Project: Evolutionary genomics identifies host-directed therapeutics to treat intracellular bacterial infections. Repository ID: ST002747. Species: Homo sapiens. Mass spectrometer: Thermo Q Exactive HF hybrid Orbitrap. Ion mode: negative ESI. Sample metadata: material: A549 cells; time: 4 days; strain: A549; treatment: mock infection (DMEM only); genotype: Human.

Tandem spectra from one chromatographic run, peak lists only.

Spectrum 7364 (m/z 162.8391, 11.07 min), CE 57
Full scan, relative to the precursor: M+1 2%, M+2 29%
strong (>30%): 162.839
medium (5-30%): 61.196 86.450

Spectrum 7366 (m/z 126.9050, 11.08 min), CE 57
strong (>30%): 126.905
weak (<5%): 56.900 118.920

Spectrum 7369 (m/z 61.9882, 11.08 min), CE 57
strong (>30%): 61.988

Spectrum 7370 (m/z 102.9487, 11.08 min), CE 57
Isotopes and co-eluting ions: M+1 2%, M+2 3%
strong (>30%): 64.376 67.294 87.926

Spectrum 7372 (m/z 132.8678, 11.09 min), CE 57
strong (>30%): 132.868
weak (<5%): 50.930 54.914 94.909 98.945 115.003

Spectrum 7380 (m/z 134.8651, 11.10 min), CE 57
strong (>30%): 134.865
weak (<5%): 54.241 73.584 122.313

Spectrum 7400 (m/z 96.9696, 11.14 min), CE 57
strong (>30%): 78.959
medium (5-30%): 96.970

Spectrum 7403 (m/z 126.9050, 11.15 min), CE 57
strong (>30%): 126.905
weak (<5%): 53.978

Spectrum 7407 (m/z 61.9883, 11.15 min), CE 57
strong (>30%): 61.988

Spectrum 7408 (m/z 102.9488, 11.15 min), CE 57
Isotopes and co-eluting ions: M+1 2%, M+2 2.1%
strong (>30%): 52.180 87.925
medium (5-30%): 100.102

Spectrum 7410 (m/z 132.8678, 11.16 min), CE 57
strong (>30%): 132.868
weak (<5%): 63.222 68.595 79.165 85.290

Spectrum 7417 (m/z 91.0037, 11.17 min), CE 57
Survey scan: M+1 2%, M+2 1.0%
strong (>30%): 59.746

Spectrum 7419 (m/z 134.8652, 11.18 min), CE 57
strong (>30%): 134.865
weak (<5%): 83.996 102.128 129.973

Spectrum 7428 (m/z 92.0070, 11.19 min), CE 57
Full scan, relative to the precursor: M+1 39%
strong (>30%): 81.602

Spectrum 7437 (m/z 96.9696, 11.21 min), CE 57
strong (>30%): 78.959
medium (5-30%): 96.970

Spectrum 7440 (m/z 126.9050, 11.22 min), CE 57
strong (>30%): 126.905
weak (<5%): 80.938

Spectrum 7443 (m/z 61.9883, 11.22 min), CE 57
strong (>30%): 61.988

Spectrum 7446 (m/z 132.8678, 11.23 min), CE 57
strong (>30%): 132.868
weak (<5%): 66.715 73.876 118.560

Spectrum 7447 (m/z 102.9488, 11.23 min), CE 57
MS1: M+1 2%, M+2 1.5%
strong (>30%): 54.966 63.058 87.925

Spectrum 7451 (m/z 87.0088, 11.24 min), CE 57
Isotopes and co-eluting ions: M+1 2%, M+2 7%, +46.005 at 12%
strong (>30%): 87.009

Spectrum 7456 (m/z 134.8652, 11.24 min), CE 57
strong (>30%): 134.865
weak (<5%): 51.737 55.412 63.583 65.103 93.596 118.452

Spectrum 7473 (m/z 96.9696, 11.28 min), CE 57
strong (>30%): 78.959
medium (5-30%): 96.970

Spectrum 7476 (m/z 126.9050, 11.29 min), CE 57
strong (>30%): 126.905
weak (<5%): 84.873 110.954

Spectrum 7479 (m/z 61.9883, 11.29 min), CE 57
strong (>30%): 61.988

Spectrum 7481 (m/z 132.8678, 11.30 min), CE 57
strong (>30%): 132.868
weak (<5%): 63.427 63.435 89.229 91.369 112.110 119.900

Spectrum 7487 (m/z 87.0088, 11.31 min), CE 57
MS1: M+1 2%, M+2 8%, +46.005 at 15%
strong (>30%): 87.008

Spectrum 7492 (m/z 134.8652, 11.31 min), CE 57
strong (>30%): 134.865
weak (<5%): 61.690 74.920 112.783 115.391

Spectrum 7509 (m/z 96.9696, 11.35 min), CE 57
strong (>30%): 78.959
medium (5-30%): 96.970

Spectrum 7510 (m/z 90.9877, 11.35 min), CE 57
strong (>30%): 76.722

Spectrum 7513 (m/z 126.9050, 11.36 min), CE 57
strong (>30%): 126.905
weak (<5%): 84.000
